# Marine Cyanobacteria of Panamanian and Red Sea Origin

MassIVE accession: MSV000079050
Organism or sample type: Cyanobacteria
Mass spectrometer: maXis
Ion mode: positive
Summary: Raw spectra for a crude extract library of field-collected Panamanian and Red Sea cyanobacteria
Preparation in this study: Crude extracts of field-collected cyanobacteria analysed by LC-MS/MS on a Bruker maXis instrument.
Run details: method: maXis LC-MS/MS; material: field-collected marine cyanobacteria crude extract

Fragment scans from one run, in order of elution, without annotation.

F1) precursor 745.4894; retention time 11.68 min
145.0997 Th / 4
190.1379 Th / 4
203.1096 Th / 4
277.1557 Th / 8
283.1236 Th / 4
295.1678 Th / 10
296.1684 Th / 4
300.1669 Th / 6
301.1604 Th / 4
309.1775 Th / 5
335.2587 Th / 4
379.2162 Th / 7
380.2285 Th / 4
399.2188 Th / 7
406.2502 Th / 4
407.2916 Th / 8
408.2858 Th / 5
439.2473 Th / 5
443.2957 Th / 4
461.2403 Th / 5
489.8167 Th / 4
491.3503 Th / 11
551.3670 Th / 13
573.3481 Th / 10
574.3542 Th / 5
603.4650 Th / 5
633.3630 Th / 6
635.4146 Th / 4
663.4992 Th / 15
664.5134 Th / 7
685.4727 Th / 23
686.4771 Th / 11
724.5037 Th / 4
743.4990 Th / 9
743.5607 Th / 5
745.4966 Th / 100

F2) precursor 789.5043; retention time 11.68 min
118.1195 Th / 8
175.1343 Th / 10
184.0752 Th / 7
193.0919 Th / 7
233.1757 Th / 6
259.2019 Th / 11
281.1513 Th / 7
282.1981 Th / 9
285.8582 Th / 7
313.2729 Th / 9
315.1900 Th / 14
319.2813 Th / 7
324.2365 Th / 7
334.2416 Th / 7
335.2572 Th / 14
336.2618 Th / 8
475.3236 Th / 7
497.3048 Th / 44
498.3155 Th / 9
513.3492 Th / 5
517.2813 Th / 9
531.2404 Th / 6
533.2692 Th / 7
535.2937 Th / 13
567.8436 Th / 6
589.4865 Th / 7
611.4573 Th / 7
612.4747 Th / 8
627.4597 Th / 9
667.3089 Th / 7
706.4872 Th / 6
731.4543 Th / 7
778.0169 Th / 7
786.5226 Th / 8
787.5303 Th / 13
789.5096 Th / 100

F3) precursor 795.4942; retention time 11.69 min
80.9949 Th / 2
108.0869 Th / 2
137.0966 Th / 3
146.1147 Th / 2
175.1326 Th / 7
179.1720 Th / 2
184.0704 Th / 4
185.0395 Th / 3
204.1567 Th / 2
213.1541 Th / 3
224.1670 Th / 2
233.1764 Th / 2
243.0810 Th / 4
262.2007 Th / 2
291.2149 Th / 2
303.0914 Th / 2
497.3171 Th / 4
498.3031 Th / 2
517.2750 Th / 15
518.2800 Th / 3
518.3379 Th / 2
519.2900 Th / 20
520.2930 Th / 5
619.3445 Th / 2
621.3638 Th / 2
656.4158 Th / 2
681.3720 Th / 4
734.5181 Th / 2
742.4467 Th / 2
759.5140 Th / 2
777.5188 Th / 2
791.5294 Th / 10
792.5294 Th / 6
793.5085 Th / 7
793.6556 Th / 2
795.4977 Th / 100

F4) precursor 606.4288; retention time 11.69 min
123.1094 Th / 7
135.1186 Th / 5
148.0831 Th / 6
152.1108 Th / 8
159.1168 Th / 5
172.1189 Th / 7
175.1202 Th / 5
252.2695 Th / 6
261.2175 Th / 9
276.1593 Th / 22
304.1569 Th / 18
322.1658 Th / 23
323.1714 Th / 10
364.2440 Th / 13
365.2324 Th / 9
439.2458 Th / 8
490.9001 Th / 7
494.3039 Th / 15
496.3306 Th / 8
503.2521 Th / 5
545.7410 Th / 6
578.2914 Th / 7
579.8734 Th / 6
586.4544 Th / 5
587.4688 Th / 8
588.4825 Th / 6
588.5278 Th / 5
593.4688 Th / 8
595.8631 Th / 7
603.4068 Th / 9
603.4675 Th / 12
604.3629 Th / 8
604.4120 Th / 10
604.5415 Th / 6
604.8636 Th / 6
606.4360 Th / 100

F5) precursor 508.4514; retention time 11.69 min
158.0997 Th / 10
177.1069 Th / 15
239.1498 Th / 28
255.0855 Th / 9
341.3362 Th / 8
491.4313 Th / 100
492.4346 Th / 24
493.4412 Th / 8
505.3616 Th / 11
506.3533 Th / 14
508.4531 Th / 22

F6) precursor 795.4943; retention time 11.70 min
100.1127 Th / 2
121.1007 Th / 5
133.1070 Th / 2
137.0966 Th / 3
145.0470 Th / 2
146.1158 Th / 4
163.1423 Th / 2
166.1264 Th / 4
175.1354 Th / 3
184.0729 Th / 2
227.1846 Th / 3
243.0824 Th / 4
259.2068 Th / 5
262.1885 Th / 2
263.1982 Th / 3
265.1090 Th / 2
266.1401 Th / 3
313.2804 Th / 2
334.2457 Th / 2
335.2578 Th / 2
339.1553 Th / 3
357.2420 Th / 2
517.2742 Th / 26
518.2800 Th / 11
519.2949 Th / 22
520.3054 Th / 2
536.2874 Th / 3
567.7204 Th / 3
579.3179 Th / 3
641.8026 Th / 3
716.4263 Th / 2
782.5892 Th / 3
791.5312 Th / 3
792.5250 Th / 5
793.5231 Th / 4
795.5006 Th / 100

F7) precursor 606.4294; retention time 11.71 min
97.0509 Th / 4
135.1163 Th / 5
149.1330 Th / 5
175.1552 Th / 4
183.1149 Th / 4
217.1221 Th / 5
219.1364 Th / 5
220.0939 Th / 5
239.1829 Th / 4
262.1470 Th / 5
270.1548 Th / 4
276.1606 Th / 5
277.1591 Th / 4
280.1521 Th / 5
304.1529 Th / 8
322.1649 Th / 30
323.1653 Th / 14
364.2561 Th / 4
365.2386 Th / 6
375.6868 Th / 4
388.2816 Th / 4
392.2386 Th / 4
393.2222 Th / 5
416.2910 Th / 4
434.2892 Th / 14
435.2894 Th / 6
494.3034 Th / 6
513.3868 Th / 4
577.2756 Th / 5
588.4931 Th / 7
603.3353 Th / 5
603.3802 Th / 4
603.4111 Th / 4
603.4822 Th / 5
604.5477 Th / 5
606.4340 Th / 100

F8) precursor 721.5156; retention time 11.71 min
111.0849 Th / 8
116.0677 Th / 4
172.0667 Th / 5
219.1405 Th / 3
227.1697 Th / 3
229.1218 Th / 3
231.1739 Th / 5
249.1561 Th / 6
250.1624 Th / 3
275.1282 Th / 3
295.1679 Th / 3
299.1272 Th / 4
313.2749 Th / 5
321.1286 Th / 3
333.2345 Th / 3
379.2156 Th / 7
408.2912 Th / 4
412.7967 Th / 4
439.2308 Th / 4
448.2154 Th / 5
491.3489 Th / 6
546.4905 Th / 6
553.2983 Th / 4
615.9341 Th / 4
659.4517 Th / 4
660.4423 Th / 5
663.4886 Th / 20
664.4903 Th / 14
717.4692 Th / 3
717.5428 Th / 5
718.4440 Th / 4
718.5166 Th / 4
719.3622 Th / 3
719.4738 Th / 13
719.8608 Th / 4
721.5207 Th / 100

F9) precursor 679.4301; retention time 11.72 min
193.0862 Th / 4
195.1032 Th / 6
207.1003 Th / 6
209.0833 Th / 5
217.0863 Th / 4
221.0791 Th / 9
222.0836 Th / 6
223.0954 Th / 4
223.1424 Th / 4
233.0803 Th / 9
235.0951 Th / 4
239.0909 Th / 15
240.0974 Th / 6
251.0896 Th / 5
261.0714 Th / 7
279.0846 Th / 12
280.0902 Th / 4
297.0982 Th / 6
405.1267 Th / 4
477.3142 Th / 5
505.2769 Th / 7
506.3019 Th / 5
561.3450 Th / 4
565.2906 Th / 4
567.2980 Th / 6
577.4413 Th / 4
617.4032 Th / 12
618.4031 Th / 8
619.4125 Th / 6
623.3701 Th / 5
676.3849 Th / 4
676.4243 Th / 8
677.0814 Th / 4
677.4236 Th / 100
677.4958 Th / 80
679.4393 Th / 39

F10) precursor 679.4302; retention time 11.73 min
186.0926 Th / 5
189.0884 Th / 4
193.0878 Th / 5
195.1013 Th / 7
206.0868 Th / 5
207.0998 Th / 7
215.0725 Th / 5
217.0832 Th / 5
219.0642 Th / 5
221.0814 Th / 9
233.0774 Th / 13
234.0850 Th / 6
239.0975 Th / 12
243.0644 Th / 5
249.1424 Th / 5
251.0939 Th / 5
257.0989 Th / 4
261.0795 Th / 9
279.0856 Th / 14
281.0913 Th / 6
287.1497 Th / 6
297.0992 Th / 8
477.3117 Th / 6
478.3143 Th / 5
505.2750 Th / 8
507.2877 Th / 6
561.3392 Th / 6
565.2917 Th / 6
567.3063 Th / 7
617.4004 Th / 25
618.3965 Th / 5
619.4255 Th / 5
676.4406 Th / 10
677.4227 Th / 95
677.4948 Th / 100
679.4380 Th / 63

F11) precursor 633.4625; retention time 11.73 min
136.0785 Th / 4
185.9081 Th / 5
205.1327 Th / 4
223.1438 Th / 18
234.1060 Th / 4
243.1174 Th / 4
251.1315 Th / 5
269.1487 Th / 11
270.1487 Th / 4
287.1171 Th / 4
335.2619 Th / 6
353.2076 Th / 5
381.2736 Th / 8
423.2772 Th / 5
441.3114 Th / 4
448.4075 Th / 3
465.3249 Th / 5
473.4191 Th / 4
497.2657 Th / 4
507.2689 Th / 3
520.2939 Th / 7
527.2982 Th / 4
531.2797 Th / 6
533.2196 Th / 3
535.2652 Th / 4
536.2629 Th / 5
577.4596 Th / 27
578.4622 Th / 11
625.2880 Th / 4
629.5174 Th / 5
630.4916 Th / 7
630.5951 Th / 4
631.3971 Th / 10
631.4515 Th / 8
631.5115 Th / 6
633.4672 Th / 100

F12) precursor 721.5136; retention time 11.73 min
165.1325 Th / 3
242.0828 Th / 4
252.2315 Th / 4
260.1259 Th / 3
266.1702 Th / 3
267.1653 Th / 3
275.1463 Th / 4
277.1458 Th / 5
293.2209 Th / 4
311.2882 Th / 3
351.0887 Th / 4
361.3013 Th / 5
373.9001 Th / 4
379.2262 Th / 10
380.2211 Th / 4
434.2525 Th / 3
547.3297 Th / 5
548.3232 Th / 4
590.3434 Th / 5
611.4355 Th / 4
659.4492 Th / 5
661.4352 Th / 3
663.4904 Th / 19
664.4959 Th / 7
705.4617 Th / 5
708.5606 Th / 4
717.4532 Th / 6
717.5521 Th / 3
717.9053 Th / 3
718.4421 Th / 5
718.5178 Th / 4
718.5578 Th / 4
719.4708 Th / 11
719.5582 Th / 7
719.6288 Th / 3
721.5200 Th / 100

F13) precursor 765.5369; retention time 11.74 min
175.1496 Th / 9
183.0609 Th / 7
187.1071 Th / 8
219.1001 Th / 10
237.1144 Th / 6
247.0913 Th / 9
255.2275 Th / 6
263.0948 Th / 9
265.1048 Th / 9
281.0976 Th / 11
283.1191 Th / 22
313.2739 Th / 36
314.2776 Th / 11
316.2641 Th / 7
322.7912 Th / 6
337.2715 Th / 8
339.1877 Th / 6
349.2378 Th / 9
356.2164 Th / 7
369.1476 Th / 6
418.2327 Th / 7
477.3227 Th / 10
509.2764 Th / 8
519.3796 Th / 7
585.1340 Th / 7
587.4696 Th / 27
588.4833 Th / 10
593.3152 Th / 10
701.4827 Th / 7
705.4467 Th / 6
742.4194 Th / 7
761.4896 Th / 15
762.5032 Th / 7
763.3917 Th / 7
763.4619 Th / 31
765.5452 Th / 100

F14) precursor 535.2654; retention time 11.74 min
111.0810 Th / 4
136.1080 Th / 5
184.0930 Th / 7
225.1381 Th / 9
264.2671 Th / 14
331.2159 Th / 5
353.2711 Th / 5
430.2142 Th / 9
434.2083 Th / 7
434.2497 Th / 6
435.2497 Th / 10
436.2457 Th / 8
447.2175 Th / 12
448.2320 Th / 7
463.2928 Th / 5
473.1909 Th / 5
487.2098 Th / 5
507.2724 Th / 19
508.2145 Th / 5
508.2712 Th / 7
516.2749 Th / 5
518.4212 Th / 4
519.4515 Th / 6
522.2618 Th / 8
532.4810 Th / 8
533.2494 Th / 6
533.4164 Th / 5
533.4958 Th / 6
535.2689 Th / 100

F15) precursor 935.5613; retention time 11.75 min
150.0647 Th / 2
221.1477 Th / 2
229.1072 Th / 2
259.1655 Th / 2
266.1815 Th / 2
271.1349 Th / 2
313.2777 Th / 3
314.2703 Th / 3
317.1404 Th / 2
321.1333 Th / 2
347.1021 Th / 4
377.1960 Th / 3
390.1940 Th / 2
415.1711 Th / 4
471.2343 Th / 2
472.6840 Th / 2
490.4684 Th / 2
513.2565 Th / 2
527.2947 Th / 2
536.2581 Th / 3
599.3130 Th / 2
653.2692 Th / 2
659.3583 Th / 10
679.3348 Th / 5
680.3303 Th / 2
681.3513 Th / 2
709.3514 Th / 2
765.4031 Th / 2
773.5208 Th / 3
774.5304 Th / 3
821.4454 Th / 4
931.5657 Th / 2
932.5692 Th / 3
932.6949 Th / 3
933.5787 Th / 6
935.5690 Th / 100

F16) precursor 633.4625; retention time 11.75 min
113.0578 Th / 4
144.0858 Th / 4
155.0666 Th / 3
171.0631 Th / 3
193.1584 Th / 3
200.1193 Th / 3
223.1459 Th / 13
252.1324 Th / 3
269.1479 Th / 16
279.1324 Th / 4
329.1650 Th / 4
335.1987 Th / 4
336.2630 Th / 3
353.2070 Th / 6
381.2716 Th / 3
397.7112 Th / 4
448.3712 Th / 4
465.3489 Th / 4
487.0389 Th / 4
519.2912 Th / 4
521.3093 Th / 4
535.2734 Th / 5
536.2693 Th / 4
577.3835 Th / 3
577.4562 Th / 28
578.4621 Th / 4
587.2530 Th / 4
595.4921 Th / 3
599.2938 Th / 3
605.3264 Th / 3
624.8398 Th / 3
630.4227 Th / 4
631.3019 Th / 3
631.4255 Th / 5
631.4898 Th / 5
633.4686 Th / 100

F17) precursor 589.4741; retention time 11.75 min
123.1182 Th / 13
129.0673 Th / 15
143.0779 Th / 12
145.0979 Th / 20
145.1429 Th / 10
159.1151 Th / 9
161.1313 Th / 15
162.1009 Th / 13
175.1497 Th / 18
185.1288 Th / 13
193.0491 Th / 24
193.1044 Th / 10
194.1491 Th / 9
231.1718 Th / 11
231.2059 Th / 10
241.1967 Th / 24
250.2515 Th / 12
259.2035 Th / 56
260.2101 Th / 18
275.2553 Th / 10
309.1461 Th / 11
313.2726 Th / 100
314.2788 Th / 22
333.2432 Th / 41
334.2448 Th / 16
352.2505 Th / 25
399.2854 Th / 11
462.2394 Th / 10
479.2561 Th / 26
547.2665 Th / 12
571.4709 Th / 16
573.4892 Th / 17
574.4831 Th / 9
587.4235 Th / 26
587.5045 Th / 20
587.5485 Th / 12

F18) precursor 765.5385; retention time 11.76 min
151.1152 Th / 10
159.1130 Th / 7
180.1140 Th / 8
213.0874 Th / 7
219.0962 Th / 9
219.1865 Th / 8
221.1318 Th / 7
235.8237 Th / 7
247.0954 Th / 14
263.0907 Th / 8
264.0977 Th / 7
279.1992 Th / 7
283.1216 Th / 11
288.0920 Th / 9
305.1005 Th / 10
313.2743 Th / 32
323.1168 Th / 10
399.1999 Th / 7
426.3661 Th / 7
428.2490 Th / 7
430.5156 Th / 7
472.7705 Th / 7
490.2306 Th / 7
507.5233 Th / 8
587.4723 Th / 15
591.3296 Th / 7
605.4774 Th / 10
704.4391 Th / 8
705.4563 Th / 8
761.5088 Th / 11
761.5947 Th / 7
762.5376 Th / 15
763.4592 Th / 45
763.5590 Th / 10
763.6326 Th / 9
765.5470 Th / 100

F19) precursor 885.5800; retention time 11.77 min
146.1167 Th / 4
199.1441 Th / 2
405.7314 Th / 2
425.3562 Th / 3
459.2112 Th / 3
475.2084 Th / 3
477.2613 Th / 2
516.2483 Th / 2
533.2537 Th / 53
534.2559 Th / 21
535.2590 Th / 9
536.2654 Th / 2
549.2450 Th / 6
550.2492 Th / 2
560.2482 Th / 2
561.2416 Th / 2
563.2538 Th / 2
579.2990 Th / 2
591.2540 Th / 10
592.2661 Th / 5
606.2839 Th / 51
607.2908 Th / 100
608.2932 Th / 30
609.2726 Th / 20
610.2744 Th / 6
640.4180 Th / 2
742.4515 Th / 3
776.4498 Th / 2
841.5516 Th / 2
881.6850 Th / 2
882.5748 Th / 3
882.6661 Th / 3
883.6378 Th / 2
885.5874 Th / 76

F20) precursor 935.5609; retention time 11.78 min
175.1537 Th / 2
179.0843 Th / 2
205.1281 Th / 2
209.9433 Th / 2
259.1709 Th / 3
260.1805 Th / 2
267.1169 Th / 2
313.2755 Th / 3
321.1352 Th / 3
333.2434 Th / 4
347.0975 Th / 3
377.1875 Th / 2
405.1401 Th / 3
416.2275 Th / 4
422.2694 Th / 3
425.3621 Th / 3
497.3108 Th / 2
498.3077 Th / 3
543.2560 Th / 2
581.3297 Th / 3
589.4790 Th / 2
599.3281 Th / 3
659.3580 Th / 18
660.3616 Th / 12
679.3259 Th / 8
680.3329 Th / 3
710.3356 Th / 2
731.3860 Th / 2
765.3741 Th / 3
767.3926 Th / 2
774.5267 Th / 4
879.6194 Th / 3
931.6026 Th / 3
932.5416 Th / 3
932.5845 Th / 4
935.5684 Th / 100

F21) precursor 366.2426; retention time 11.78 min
135.0088 Th / 8
140.0149 Th / 11
149.1343 Th / 6
152.0141 Th / 23
153.0256 Th / 12
155.0191 Th / 8
166.0281 Th / 10
194.0655 Th / 5
199.9603 Th / 6
222.0916 Th / 8
252.2412 Th / 8
320.2037 Th / 34
321.2166 Th / 6
338.2193 Th / 5
339.2177 Th / 9
366.2463 Th / 100

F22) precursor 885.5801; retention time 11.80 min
169.1185 Th / 2
217.0658 Th / 2
221.1519 Th / 2
257.1864 Th / 2
281.2034 Th / 2
363.3463 Th / 2
417.6556 Th / 2
439.3794 Th / 2
459.2149 Th / 3
460.2231 Th / 2
531.2390 Th / 2
532.2374 Th / 2
533.2516 Th / 43
533.3329 Th / 2
534.2573 Th / 28
535.2602 Th / 7
536.2687 Th / 3
543.2212 Th / 2
547.2800 Th / 2
548.2444 Th / 3
549.2426 Th / 6
551.2584 Th / 2
563.2714 Th / 2
577.2485 Th / 3
580.1082 Th / 2
591.2582 Th / 3
592.2658 Th / 2
606.2812 Th / 42
607.2883 Th / 65
608.2920 Th / 28
609.2737 Th / 23
610.2714 Th / 8
683.9548 Th / 2
828.5798 Th / 2
882.5874 Th / 2
885.5845 Th / 100

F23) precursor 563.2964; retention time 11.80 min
105.0668 Th / 2
136.1216 Th / 2
185.0875 Th / 2
210.0874 Th / 2
402.8249 Th / 2
420.2341 Th / 2
433.2126 Th / 2
434.2055 Th / 2
434.2370 Th / 4
435.2555 Th / 6
447.2216 Th / 5
448.2343 Th / 3
449.2281 Th / 2
449.2653 Th / 2
460.2277 Th / 2
461.2306 Th / 6
462.2371 Th / 5
473.2185 Th / 2
489.2669 Th / 3
491.2702 Th / 2
507.2771 Th / 3
508.2863 Th / 2
517.2596 Th / 2
518.2709 Th / 2
521.2644 Th / 2
532.2429 Th / 2
534.2631 Th / 2
535.3010 Th / 12
536.3043 Th / 8
536.3665 Th / 2
538.3263 Th / 2
539.3159 Th / 2
548.4596 Th / 2
560.3881 Th / 3
561.3926 Th / 2
563.3006 Th / 100

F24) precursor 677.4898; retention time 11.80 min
111.0787 Th / 3
149.0954 Th / 3
156.0739 Th / 3
189.8501 Th / 2
191.0680 Th / 3
193.0867 Th / 6
199.0963 Th / 3
215.0899 Th / 3
219.0639 Th / 3
221.0820 Th / 2
233.0826 Th / 5
237.0724 Th / 3
239.0894 Th / 10
240.0987 Th / 2
261.0826 Th / 3
264.2656 Th / 2
279.0866 Th / 7
280.0956 Th / 2
289.1446 Th / 2
296.7198 Th / 2
297.0951 Th / 2
313.1601 Th / 2
335.1541 Th / 3
390.1914 Th / 2
505.2779 Th / 5
535.2927 Th / 2
562.3296 Th / 2
567.3171 Th / 2
568.3232 Th / 2
617.4039 Th / 5
673.5486 Th / 2
674.3681 Th / 3
674.4561 Th / 5
674.5185 Th / 3
675.4567 Th / 4
677.4960 Th / 100

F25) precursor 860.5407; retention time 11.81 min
117.0748 Th / 5
187.1142 Th / 5
229.1193 Th / 5
235.1767 Th / 6
257.1175 Th / 6
285.1120 Th / 6
286.1862 Th / 7
299.1881 Th / 6
303.2404 Th / 5
314.1652 Th / 6
321.1352 Th / 14
322.1324 Th / 8
332.1857 Th / 16
333.1835 Th / 10
335.1530 Th / 7
360.1804 Th / 11
378.1906 Th / 16
401.1813 Th / 6
418.1860 Th / 8
419.1872 Th / 7
465.2975 Th / 6
503.3204 Th / 6
519.3422 Th / 7
565.2543 Th / 9
688.4103 Th / 10
740.5115 Th / 7
742.4550 Th / 7
748.4194 Th / 5
798.5156 Th / 13
800.5295 Th / 12
801.5380 Th / 7
802.5197 Th / 6
857.5834 Th / 7
858.5341 Th / 59
858.6887 Th / 6
860.5467 Th / 100

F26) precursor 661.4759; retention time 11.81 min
107.0576 Th / 10
119.0878 Th / 9
121.1007 Th / 9
131.0831 Th / 13
143.0896 Th / 9
149.0942 Th / 12
163.1179 Th / 13
175.1493 Th / 14
177.1122 Th / 9
187.1496 Th / 12
199.1494 Th / 8
216.1379 Th / 9
251.2580 Th / 8
269.2208 Th / 11
282.2783 Th / 9
285.2177 Th / 20
311.2057 Th / 11
359.2584 Th / 40
360.2536 Th / 10
361.2743 Th / 10
375.2616 Th / 8
382.2726 Th / 10
383.3362 Th / 11
507.2949 Th / 10
535.2643 Th / 10
536.2789 Th / 11
563.3740 Th / 10
563.4703 Th / 15
571.3135 Th / 10
598.4294 Th / 12
642.6155 Th / 19
658.5103 Th / 11
659.3556 Th / 33
659.4559 Th / 38
659.5444 Th / 21
661.4792 Th / 100

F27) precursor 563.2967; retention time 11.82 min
121.1036 Th / 1
123.0785 Th / 2
137.0999 Th / 2
146.0837 Th / 2
211.1438 Th / 1
281.1534 Th / 2
311.2616 Th / 2
405.2018 Th / 2
422.6700 Th / 2
433.2015 Th / 2
434.2024 Th / 2
434.2462 Th / 4
435.2545 Th / 10
436.2561 Th / 8
447.2180 Th / 8
448.2202 Th / 4
449.2249 Th / 3
461.2329 Th / 4
462.2327 Th / 4
463.2364 Th / 2
464.2900 Th / 2
489.2567 Th / 2
505.4422 Th / 2
507.2693 Th / 5
508.2755 Th / 3
517.2571 Th / 4
518.2557 Th / 2
520.2750 Th / 4
534.2640 Th / 5
535.2965 Th / 19
536.2966 Th / 8
537.2626 Th / 2
537.3194 Th / 4
560.3956 Th / 3
561.4009 Th / 4
563.3013 Th / 100

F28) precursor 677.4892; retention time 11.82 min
147.0815 Th / 2
169.8694 Th / 2
181.0857 Th / 2
183.1149 Th / 3
193.0873 Th / 6
194.0900 Th / 3
205.0871 Th / 5
214.1222 Th / 3
215.0685 Th / 2
221.0798 Th / 4
233.0757 Th / 3
237.0763 Th / 6
239.0923 Th / 16
240.0927 Th / 3
257.1048 Th / 2
261.0772 Th / 2
279.0880 Th / 6
305.1761 Th / 3
320.1456 Th / 3
335.2199 Th / 3
361.2430 Th / 2
507.2905 Th / 2
508.2983 Th / 3
567.3093 Th / 3
591.3860 Th / 3
598.4441 Th / 3
617.4067 Th / 5
618.4004 Th / 3
619.4196 Th / 5
674.2997 Th / 2
674.4580 Th / 8
674.5291 Th / 6
675.4631 Th / 7
675.5385 Th / 2
675.5807 Th / 4
677.4980 Th / 100

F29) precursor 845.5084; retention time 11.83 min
185.1094 Th / 5
186.1109 Th / 10
224.0986 Th / 6
257.1866 Th / 5
270.1484 Th / 6
280.1196 Th / 5
283.2616 Th / 6
291.1699 Th / 4
300.1579 Th / 8
301.1326 Th / 5
307.1198 Th / 5
328.1476 Th / 11
342.1471 Th / 6
346.1696 Th / 18
359.2543 Th / 8
364.1733 Th / 13
515.2428 Th / 6
543.2946 Th / 25
543.3409 Th / 7
544.2985 Th / 14
565.2402 Th / 8
591.4865 Th / 5
645.4246 Th / 4
675.3842 Th / 8
733.3951 Th / 7
739.4288 Th / 5
782.5275 Th / 6
783.5266 Th / 4
785.4996 Th / 6
841.5502 Th / 7
842.5188 Th / 6
842.5634 Th / 6
842.7487 Th / 4
843.4655 Th / 4
843.5276 Th / 19
845.5148 Th / 100

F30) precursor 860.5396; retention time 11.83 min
209.1315 Th / 5
257.1162 Th / 5
265.2543 Th / 4
275.1275 Th / 6
276.1305 Th / 4
286.1837 Th / 5
314.1777 Th / 9
321.1373 Th / 9
332.1844 Th / 12
333.1711 Th / 5
354.1703 Th / 4
360.1776 Th / 12
361.1884 Th / 9
378.1957 Th / 17
379.1914 Th / 7
380.1933 Th / 5
381.1537 Th / 5
382.1591 Th / 4
383.1754 Th / 5
400.1783 Th / 4
418.1870 Th / 10
495.2802 Th / 5
632.3455 Th / 4
686.3854 Th / 4
688.3969 Th / 7
738.4835 Th / 5
741.4921 Th / 4
748.3998 Th / 4
798.5148 Th / 11
800.5239 Th / 15
801.5375 Th / 17
803.4898 Th / 6
804.5304 Th / 4
857.5311 Th / 5
858.5314 Th / 32
860.5496 Th / 100

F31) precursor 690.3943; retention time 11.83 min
151.0922 Th / 3
162.0984 Th / 3
181.0940 Th / 3
205.0853 Th / 5
210.0770 Th / 5
269.0968 Th / 4
315.2289 Th / 3
359.3033 Th / 7
390.2596 Th / 3
402.2567 Th / 3
408.1977 Th / 3
424.2781 Th / 4
447.2182 Th / 4
461.2336 Th / 6
464.2300 Th / 3
472.2562 Th / 3
475.2497 Th / 8
479.2577 Th / 3
498.3381 Th / 5
517.2635 Th / 11
518.2623 Th / 6
519.2698 Th / 3
520.3198 Th / 3
521.3195 Th / 4
535.2650 Th / 4
580.8989 Th / 4
611.4758 Th / 3
632.4445 Th / 8
633.4570 Th / 3
662.4044 Th / 3
663.4199 Th / 4
674.5471 Th / 3
687.4842 Th / 3
687.5288 Th / 11
688.5319 Th / 6
690.4008 Th / 100

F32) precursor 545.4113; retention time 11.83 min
293.1360 Th / 8
295.2246 Th / 6
306.3084 Th / 5
324.3266 Th / 7
389.2236 Th / 5
419.2703 Th / 10
475.5094 Th / 4
483.2125 Th / 5
503.6909 Th / 6
508.4782 Th / 6
527.4590 Th / 6
528.4590 Th / 5
530.4541 Th / 6
542.4825 Th / 5
543.3109 Th / 4
543.3646 Th / 6
543.4485 Th / 10
545.4174 Th / 100

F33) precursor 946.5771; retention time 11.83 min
101.0191 Th / 8
103.0704 Th / 8
181.1877 Th / 8
186.1172 Th / 7
230.1591 Th / 7
251.0990 Th / 7
341.1953 Th / 8
347.1515 Th / 10
355.1852 Th / 10
368.1868 Th / 7
386.2012 Th / 15
402.1938 Th / 7
404.2029 Th / 10
405.2085 Th / 12
426.1885 Th / 10
459.2421 Th / 8
521.8215 Th / 7
549.2454 Th / 8
554.8528 Th / 8
581.2729 Th / 7
591.3843 Th / 100
591.4731 Th / 7
592.3860 Th / 23
593.4012 Th / 51
594.4091 Th / 9
622.2437 Th / 8
696.4148 Th / 6
884.5386 Th / 10
886.5628 Th / 12
887.5643 Th / 11
942.6060 Th / 9
943.6795 Th / 11
943.7833 Th / 6
944.5708 Th / 32
944.6685 Th / 14
946.5828 Th / 78

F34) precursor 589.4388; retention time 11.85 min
127.0411 Th / 4
139.0740 Th / 3
147.0436 Th / 3
149.0575 Th / 4
156.0740 Th / 4
165.0599 Th / 4
167.0734 Th / 3
177.0573 Th / 4
177.0883 Th / 10
185.0797 Th / 5
193.0513 Th / 9
193.1178 Th / 7
195.0636 Th / 7
211.0548 Th / 5
213.0756 Th / 15
235.0522 Th / 6
253.0727 Th / 3
269.1366 Th / 4
309.2073 Th / 4
313.2726 Th / 7
333.2457 Th / 3
399.2755 Th / 4
423.1970 Th / 3
441.3127 Th / 4
455.3347 Th / 3
469.3498 Th / 3
477.3097 Th / 4
479.2639 Th / 10
480.2668 Th / 5
481.2759 Th / 5
531.3718 Th / 3
535.3182 Th / 4
574.4384 Th / 3
587.4150 Th / 3
587.4882 Th / 3
589.4451 Th / 100

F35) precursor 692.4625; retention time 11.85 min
133.1090 Th / 5
199.1777 Th / 5
205.0887 Th / 9
233.0799 Th / 8
251.0890 Th / 14
259.3246 Th / 5
277.1041 Th / 5
292.1129 Th / 5
307.0760 Th / 8
311.0759 Th / 6
312.1467 Th / 8
350.2323 Th / 5
367.1358 Th / 7
390.2649 Th / 5
424.2685 Th / 6
450.2832 Th / 9
462.2383 Th / 7
483.3371 Th / 5
498.3358 Th / 11
517.2623 Th / 7
519.2996 Th / 9
520.3409 Th / 9
535.2785 Th / 10
536.2787 Th / 5
580.3393 Th / 6
610.4360 Th / 7
610.4683 Th / 19
632.4584 Th / 16
633.4440 Th / 8
662.4025 Th / 6
688.4675 Th / 6
689.4672 Th / 5
689.5164 Th / 14
690.3987 Th / 64
690.5145 Th / 11
692.4678 Th / 100

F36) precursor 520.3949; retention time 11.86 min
121.0635 Th / 4
135.1174 Th / 4
149.0979 Th / 11
150.0993 Th / 3
161.0974 Th / 3
163.0760 Th / 2
163.1095 Th / 3
167.0685 Th / 4
173.0952 Th / 4
174.0934 Th / 2
190.1207 Th / 16
191.1069 Th / 13
208.0534 Th / 3
208.1383 Th / 7
209.1131 Th / 4
215.1216 Th / 3
219.0974 Th / 4
232.1324 Th / 7
233.1344 Th / 2
250.1426 Th / 27
251.1419 Th / 2
260.1249 Th / 6
262.2504 Th / 5
271.1483 Th / 4
278.1391 Th / 10
296.1509 Th / 6
297.1577 Th / 4
364.2226 Th / 4
408.2694 Th / 4
409.2796 Th / 3
487.4411 Th / 3
488.4246 Th / 2
517.3622 Th / 4
518.4118 Th / 4
518.4669 Th / 3
520.3989 Th / 100

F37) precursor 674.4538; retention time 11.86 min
133.0831 Th / 8
133.1090 Th / 8
145.1069 Th / 6
164.1123 Th / 9
167.8483 Th / 6
170.0586 Th / 7
197.9614 Th / 7
203.1805 Th / 7
224.1015 Th / 7
230.1170 Th / 13
237.0774 Th / 7
239.0899 Th / 18
254.9565 Th / 7
294.1369 Th / 17
295.1347 Th / 8
301.1384 Th / 7
305.1671 Th / 7
329.2083 Th / 7
335.2210 Th / 26
336.2237 Th / 7
391.2774 Th / 8
421.2601 Th / 19
457.2905 Th / 7
505.2772 Th / 7
530.3776 Th / 7
534.2703 Th / 8
551.3367 Th / 6
611.4691 Th / 12
614.4357 Th / 7
655.5114 Th / 10
671.4569 Th / 10
671.5364 Th / 9
672.4550 Th / 16
672.5458 Th / 13
672.5923 Th / 9
674.4603 Th / 100

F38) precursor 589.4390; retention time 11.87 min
111.0401 Th / 3
149.0598 Th / 12
151.0725 Th / 3
156.0831 Th / 3
163.0757 Th / 3
167.0711 Th / 9
177.0879 Th / 5
183.0655 Th / 4
185.0823 Th / 3
186.0876 Th / 4
193.0491 Th / 3
195.0637 Th / 9
211.0589 Th / 4
213.0755 Th / 18
214.0804 Th / 4
249.1079 Th / 3
269.1373 Th / 5
287.1478 Th / 3
294.1307 Th / 3
309.1281 Th / 4
313.2721 Th / 3
314.2737 Th / 3
333.2452 Th / 3
367.1330 Th / 5
399.2684 Th / 6
400.2756 Th / 3
421.2549 Th / 6
455.3394 Th / 3
463.3002 Th / 5
479.2678 Th / 5
480.2582 Th / 5
533.3810 Th / 5
572.4936 Th / 4
587.2186 Th / 5
587.4879 Th / 3
589.4431 Th / 100

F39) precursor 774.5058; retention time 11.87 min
169.1028 Th / 4
231.1021 Th / 6
242.1504 Th / 4
249.1148 Th / 12
259.0937 Th / 7
260.1129 Th / 4
260.1624 Th / 5
261.1649 Th / 3
277.1067 Th / 10
278.1124 Th / 5
288.1606 Th / 8
295.1165 Th / 22
306.1654 Th / 10
307.1715 Th / 4
310.1559 Th / 4
316.1536 Th / 7
328.1680 Th / 5
334.1647 Th / 34
335.1676 Th / 5
352.1832 Th / 3
374.1608 Th / 6
482.3082 Th / 5
519.2942 Th / 4
601.3540 Th / 4
602.3698 Th / 6
660.3546 Th / 4
662.3902 Th / 4
663.3825 Th / 4
665.3741 Th / 3
713.5049 Th / 4
714.4856 Th / 21
715.5005 Th / 7
717.4617 Th / 5
718.4747 Th / 4
772.4952 Th / 38
774.5101 Th / 100

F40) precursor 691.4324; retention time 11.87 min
177.0911 Th / 4
205.0867 Th / 13
207.1024 Th / 4
223.0984 Th / 8
226.1365 Th / 3
233.0796 Th / 9
251.0914 Th / 31
252.0956 Th / 7
269.1030 Th / 5
295.1163 Th / 3
307.1464 Th / 3
325.1654 Th / 6
407.1660 Th / 4
424.2684 Th / 3
450.2842 Th / 3
461.2440 Th / 3
480.3315 Th / 3
481.3450 Th / 3
517.2588 Th / 3
519.2942 Th / 16
520.2881 Th / 3
577.3538 Th / 3
579.3110 Th / 6
580.2979 Th / 3
580.3585 Th / 3
610.4673 Th / 3
631.4141 Th / 11
631.4854 Th / 3
632.4397 Th / 7
634.4071 Th / 3
688.3951 Th / 3
688.4710 Th / 14
688.5341 Th / 3
689.4805 Th / 8
689.5850 Th / 3
691.4382 Th / 100
